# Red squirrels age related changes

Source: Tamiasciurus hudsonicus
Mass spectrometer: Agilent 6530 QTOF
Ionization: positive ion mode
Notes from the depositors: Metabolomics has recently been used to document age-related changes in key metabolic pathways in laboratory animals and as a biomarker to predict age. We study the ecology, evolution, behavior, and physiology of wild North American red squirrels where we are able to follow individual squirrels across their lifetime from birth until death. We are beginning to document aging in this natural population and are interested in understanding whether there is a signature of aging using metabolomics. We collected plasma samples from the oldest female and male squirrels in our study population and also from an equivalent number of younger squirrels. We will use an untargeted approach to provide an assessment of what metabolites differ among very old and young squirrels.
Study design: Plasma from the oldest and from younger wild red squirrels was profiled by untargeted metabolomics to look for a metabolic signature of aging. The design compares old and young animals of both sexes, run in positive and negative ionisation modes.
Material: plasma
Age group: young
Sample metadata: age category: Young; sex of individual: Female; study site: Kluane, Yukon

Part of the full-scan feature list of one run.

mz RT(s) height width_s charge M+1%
290.927 1588 3.1e3 12 - -
909.773 1588 2.2e3 12 - -
796.621 1589 2.4e3 8 - -
774.638 1589 1.1e4 9 1 57
824.675 1589 2.1e3 27 - -
413.311 1590 2.6e3 7 2 55
810.641 1590 2.2e3 7 - -
591.498 1590 5.6e3 7 1 42
733.584 1590 3.1e3 6 - -
931.768 1591 8.1e3 172 1 52
789.650 1591 5.5e3 6 - -
732.590 1591 5.5e3 7 - -
897.740 1591 9.0e3 97 - -
809.651 1591 3.7e3 7 - -
737.571 1591 2.5e3 17 - -
905.796 1592 8.8e3 60 - -
987.777 1592 2.1e3 18 - -
891.756 1593 5.3e3 93 1 79
715.582 1593 3.0e3 19 - -
476.308 1593 2.5e3 30 - -
986.775 1593 2.6e3 19 - -
930.765 1594 9.9e3 176 - -
497.281 1594 9.1e3 32 - -
823.678 1594 2.5e3 36 - -
554.273 1594 2.4e3 31 - -
924.800 1594 5.9e3 80 - -
917.728 1594 3.7e3 53 - -
994.781 1594 2.3e3 17 1 62
475.304 1595 7.4e3 33 - -
613.271 1595 3.4e3 29 - -
634.274 1595 3.0e3 27 - -
733.567 1595 2.6e3 3 - -
498.284 1595 3.3e3 31 - -
519.263 1596 2.7e3 30 1 42
790.627 1597 3.8e3 25 1 55
909.764 1597 2.5e3 30 - -
187.984 1597 2.5e3 87 - -
733.560 1597 2.4e3 6 - -
548.388 1598 3.9e3 29 1 39
201.009 1598 2.3e3 8 - -
918.739 1598 2.3e3 38 - -
185.109 1598 2.7e3 3 - -
426.819 1598 2.5e3 6 - -
788.647 1598 2.3e3 5 - -
721.576 1599 8.2e3 12 1 52
835.669 1599 7.3e3 8 1 58
605.480 1599 5.3e3 7 1 46
426.320 1599 4.3e3 8 2 57
910.777 1599 2.7e3 36 - -
628.541 1599 2.2e3 50 1 47
606.477 1600 2.3e3 6 - -
909.548 1601 5.3e3 139 - -
925.796 1601 4.1e3 92 - -
787.642 1601 2.5e3 10 - -
911.768 1603 2.2e3 40 - -
744.597 1603 3.2e3 16 - -
727.569 1604 3.8e3 13 1 57
773.628 1605 2.6e3 17 1 60
788.629 1605 2.2e3 11 - -
885.548 1605 3.2e3 105 - -
159.000 1605 2.8e3 3 - -
758.593 1605 2.1e3 23 - -
906.786 1606 4.0e3 28 - -
745.600 1606 2.4e3 12 1 43
577.519 1606 3.6e3 82 - -
843.674 1606 2.5e3 18 - -
772.626 1607 3.6e3 15 - -
144.973 1608 2.5e3 13 - -
931.530 1608 2.3e3 82 1 62
915.750 1608 2.2e3 15 - -
970.786 1608 5.8e3 17 - -
170.984 1608 2.3e3 18 - -
816.650 1611 6.9e3 13 1 62
971.787 1611 4.2e3 16 1 43
545.371 1611 2.9e3 7 - -
915.741 1614 2.2e3 33 - -
921.746 1616 4.6e3 31 - -
139.982 1617 2.5e3 4 - -
631.494 1617 2.5e3 10 1 49
201.010 1617 2.3e3 58 - -
139.979 1618 2.5e3 4 - -
128.984 1621 2.3e3 6 - -
144.970 1622 2.8e3 11 - -
601.341 1624 8.4e3 6 1 38
185.112 1625 3.0e3 6 - -
638.573 1625 4.9e3 7 1 50
763.182 1625 4.9e3 6 1 66
758.223 1625 4.4e3 7 - -
759.226 1625 3.6e3 7 - -
760.222 1625 3.0e3 7 1 51
339.290 1625 2.2e3 6 - -
330.248 1626 2.1e3 5 2 50
603.536 1626 6.3e3 48 1 49
666.614 1627 4.1e3 15 - -
878.790 1627 4.1e3 95 - -
144.066 1627 2.3e3 7 - -
147.955 1628 3.4e3 53 - -
667.532 1628 3.0e3 5 1 50
185.109 1628 2.8e3 3 - -
788.615 1628 2.3e3 26 - -
